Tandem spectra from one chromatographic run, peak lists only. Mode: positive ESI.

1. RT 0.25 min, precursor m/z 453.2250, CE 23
strong (>30%): 453.2249 93.9552 185.1222 325.9034 398.3132 86.8908 404.2304 201.8787 102.1002 260.3149

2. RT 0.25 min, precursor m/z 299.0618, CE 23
strong (>30%): 203.0849 299.0613
medium (5-30%): 118.8530 129.0266 82.9340

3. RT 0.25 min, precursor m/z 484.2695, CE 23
strong (>30%): 484.2743 472.3909 360.3462 217.0063 197.2420 213.8010

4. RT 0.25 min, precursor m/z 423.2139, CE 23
strong (>30%): 423.2141
medium (5-30%): 84.0572 260.8369 347.7656 82.0712

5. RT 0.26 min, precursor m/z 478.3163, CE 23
strong (>30%): 341.6878 95.9694 226.2633 424.2989 83.0034

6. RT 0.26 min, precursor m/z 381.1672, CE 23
strong (>30%): 381.1674
medium (5-30%): 86.0072 287.0884 290.2356 113.9146 257.3076

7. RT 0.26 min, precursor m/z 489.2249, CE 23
strong (>30%): 489.2249
medium (5-30%): 202.0657 418.9944 64.0448 433.9994 487.1558 137.8464 420.0031 211.0338 103.9904

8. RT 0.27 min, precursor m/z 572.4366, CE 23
strong (>30%): 249.1413 380.0224 277.3185 212.2372 237.2218 230.7607 70.0313

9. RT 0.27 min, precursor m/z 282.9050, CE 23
strong (>30%): 121.0417 245.8099 81.8840

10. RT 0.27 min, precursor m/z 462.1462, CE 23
strong (>30%): 203.0849
medium (5-30%): 173.8564 116.0450 131.9496 201.8723 52.0167 120.0215 92.0357

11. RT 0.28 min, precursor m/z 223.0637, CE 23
strong (>30%): 223.0637
medium (5-30%): 110.6205 70.5767 95.2493 51.2161

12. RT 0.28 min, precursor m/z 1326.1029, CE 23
strong (>30%): 183.9945 703.6320 712.3379 151.8344 588.0090 333.1104 181.8273 258.3222 209.9409 270.1922 170.9389 167.9633

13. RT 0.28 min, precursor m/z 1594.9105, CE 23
strong (>30%): 238.7750 289.3347 1542.2134 270.1094 273.5740 258.4620 390.1852 243.6581 173.7785

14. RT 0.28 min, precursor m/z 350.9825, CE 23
strong (>30%): 282.9051 90.9766 297.3980 125.7635 68.7727 145.9186 74.4290 58.7901

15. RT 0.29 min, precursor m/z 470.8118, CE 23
strong (>30%): 381.1620 71.0127 138.1456 250.1185 77.9915 193.2185

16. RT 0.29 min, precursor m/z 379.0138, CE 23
strong (>30%): 97.1333 366.8783 128.9424 244.2270 76.0937

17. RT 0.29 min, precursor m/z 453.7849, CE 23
strong (>30%): 451.4560 276.8253 176.0924 180.1799 79.9062

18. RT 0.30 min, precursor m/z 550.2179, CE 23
strong (>30%): 244.7995 287.3031 64.8833 468.7720 103.0068

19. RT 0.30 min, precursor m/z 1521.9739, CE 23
strong (>30%): 1521.9762
medium (5-30%): 1425.5660 158.6019 239.0532 475.9668 901.6270 485.4436 508.8723 532.8676 541.3569 310.7070

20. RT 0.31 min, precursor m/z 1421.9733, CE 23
strong (>30%): 1421.9790
medium (5-30%): 796.6870 171.7294 175.8579 228.6440 246.5023

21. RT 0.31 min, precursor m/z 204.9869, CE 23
strong (>30%): 204.9866
medium (5-30%): 88.9783 171.0122

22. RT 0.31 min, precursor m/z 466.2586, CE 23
strong (>30%): 239.8858 338.4804 95.1137 60.7915 371.2025 122.7815 64.3603 134.2675 63.1050

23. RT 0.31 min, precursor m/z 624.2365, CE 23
strong (>30%): 295.1041 221.0844 369.1218 239.0953 394.0309 88.9782

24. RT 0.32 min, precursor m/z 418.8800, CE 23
strong (>30%): 202.0658 286.8462 76.7431 152.5156 119.5944 64.0927 50.2862 101.3385 70.1158 55.7194 57.2345

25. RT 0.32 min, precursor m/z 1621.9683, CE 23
strong (>30%): 1621.9645
medium (5-30%): 1375.4762 1176.6079 1469.4338 1429.1991 304.7917

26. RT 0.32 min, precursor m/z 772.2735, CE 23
strong (>30%): 80.9480 88.9784 522.7772 434.4554 295.1031 326.6816 129.0143 329.8275 81.0449 378.7718 103.0299

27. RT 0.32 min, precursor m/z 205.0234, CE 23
strong (>30%): 205.0229
medium (5-30%): 88.9780 116.9243 178.8297

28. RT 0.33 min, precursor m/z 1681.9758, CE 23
strong (>30%): 168.9322 186.2204 1555.2273 464.1270 496.5192 201.2414

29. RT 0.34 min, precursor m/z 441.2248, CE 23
strong (>30%): 441.2247
weak (<5%): 221.0183 233.0973 232.8264

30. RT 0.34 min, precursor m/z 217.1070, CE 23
strong (>30%): 217.1065
medium (5-30%): 155.0707 136.8653 153.0171

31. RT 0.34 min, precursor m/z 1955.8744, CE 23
strong (>30%): 1658.2886 1613.1416 176.7388 455.4192 353.0403 714.7990 245.9178

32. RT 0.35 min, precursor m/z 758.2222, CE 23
strong (>30%): 299.0618 503.1071 429.0891 355.0697 415.0363 359.0287
medium (5-30%): 281.0510 239.0945 221.0850 167.0556 341.0202 225.0430 295.1043 149.0458 475.0026 758.2200
weak (<5%): 344.9745 313.1135

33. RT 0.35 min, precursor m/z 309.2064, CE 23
strong (>30%): 205.0231 233.1589 51.0551 60.9762 87.9684

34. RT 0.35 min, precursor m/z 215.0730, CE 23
strong (>30%): 215.0728 186.9225
medium (5-30%): 204.9335 107.9517

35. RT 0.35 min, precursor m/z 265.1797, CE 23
strong (>30%): 265.1799
medium (5-30%): 179.8807 63.0595 205.8257 234.1395 144.9692

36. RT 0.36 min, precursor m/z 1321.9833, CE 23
strong (>30%): 1321.9895
medium (5-30%): 995.2593 529.9691 472.8265 163.0754 163.8343

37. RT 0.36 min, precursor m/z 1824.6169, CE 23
strong (>30%): 1777.0143 1012.0291 727.2237 200.2312 164.9849 156.6194 156.4619 157.8867 183.5588

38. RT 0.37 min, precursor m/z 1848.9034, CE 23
strong (>30%): 366.5203 153.6557 219.2574 399.8759 184.2008 1620.9763 498.7308 159.7722 192.7643 192.3137 168.9862

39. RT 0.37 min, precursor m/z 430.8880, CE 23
strong (>30%): 361.0259 85.0285 382.3722 62.9836
medium (5-30%): 200.9300 89.0210 273.2441

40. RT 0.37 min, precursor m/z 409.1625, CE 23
strong (>30%): 409.1624 66.8962 73.9919
medium (5-30%): 57.0077

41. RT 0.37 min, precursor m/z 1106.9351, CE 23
strong (>30%): 1012.3384 811.3442 159.0830 461.3426 315.8807

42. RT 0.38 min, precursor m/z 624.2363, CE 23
strong (>30%): 511.3656 315.7212 400.2928 328.1132

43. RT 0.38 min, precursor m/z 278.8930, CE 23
strong (>30%): 117.0350 239.9871 130.0114 198.1364 167.1952

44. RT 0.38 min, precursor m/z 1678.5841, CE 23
strong (>30%): 1178.3914 666.4870 369.6042 531.2824 546.3297 154.8893

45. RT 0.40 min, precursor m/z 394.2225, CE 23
strong (>30%): 112.5456 50.4314 71.7432 198.5021 54.5418 55.4802

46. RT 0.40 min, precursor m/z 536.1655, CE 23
strong (>30%): 299.0621 415.0369 503.1085
medium (5-30%): 281.0509 428.5027 269.1552

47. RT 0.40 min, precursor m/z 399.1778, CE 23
strong (>30%): 399.1779
weak (<5%): 348.7161 353.2111 313.1846 142.0383

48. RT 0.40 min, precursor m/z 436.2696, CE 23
strong (>30%): 145.8767 365.9343 101.9865 332.0536 330.9167 122.0780 73.0579 191.2168

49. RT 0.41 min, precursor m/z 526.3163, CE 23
strong (>30%): 410.1205 58.9755 239.2731 340.0386 379.4123 64.0136 236.2874 98.1232 78.0592 103.9331 65.9599

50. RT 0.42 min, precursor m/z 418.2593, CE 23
strong (>30%): 82.6611 166.2408 174.0987 215.5426 88.9781 86.2523 188.8968 57.1475 54.1883

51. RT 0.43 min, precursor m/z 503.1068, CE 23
strong (>30%): 299.0614 415.0373 384.1288 359.0266
medium (5-30%): 181.1767 344.9773 204.9281 154.8342 281.0509 104.8843 62.0734

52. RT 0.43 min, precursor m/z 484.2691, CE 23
strong (>30%): 484.2744 63.0008 190.2384 254.1673 136.8871 52.9555

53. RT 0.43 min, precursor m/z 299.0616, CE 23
strong (>30%): 299.0619 225.1283 244.1477

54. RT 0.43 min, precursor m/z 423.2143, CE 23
strong (>30%): 423.2142
medium (5-30%): 80.9794 266.7637 417.3434 60.9407 288.7505 309.1808 163.9466 85.8766

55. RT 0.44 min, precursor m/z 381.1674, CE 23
strong (>30%): 381.1671
medium (5-30%): 88.9780 255.0653 162.9478 128.0111

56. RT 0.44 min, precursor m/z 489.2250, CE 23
strong (>30%): 489.2248
medium (5-30%): 400.9855 210.9633 55.9403 288.0154 83.0906

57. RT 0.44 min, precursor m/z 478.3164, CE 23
strong (>30%): 220.7310 71.1650 69.6937 96.2176 152.8811 315.4760 138.1043 50.8924 61.2624

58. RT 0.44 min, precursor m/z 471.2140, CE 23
strong (>30%): 471.2135
medium (5-30%): 258.9319 206.7815 230.7939 284.3414 94.0786 246.7729

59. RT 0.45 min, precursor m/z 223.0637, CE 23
strong (>30%): 223.0634
medium (5-30%): 71.1431 80.2178 64.3649 111.4929 168.7975 97.1586

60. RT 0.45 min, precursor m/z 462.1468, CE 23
strong (>30%): 56.9576 135.2252 88.0541 59.1367 413.4705 60.1857 427.6253 51.3639

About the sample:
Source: Homo sapiens
Acquired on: Thermo Orbitrap Exploris 240
Preparation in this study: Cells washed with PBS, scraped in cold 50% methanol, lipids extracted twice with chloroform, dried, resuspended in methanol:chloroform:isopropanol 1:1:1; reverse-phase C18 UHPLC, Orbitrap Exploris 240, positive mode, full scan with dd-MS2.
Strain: HFF-hTERT fibroblasts
Material: cultured fibroblast cells
Time: 48 hours post infection
Treatment: mock infection
This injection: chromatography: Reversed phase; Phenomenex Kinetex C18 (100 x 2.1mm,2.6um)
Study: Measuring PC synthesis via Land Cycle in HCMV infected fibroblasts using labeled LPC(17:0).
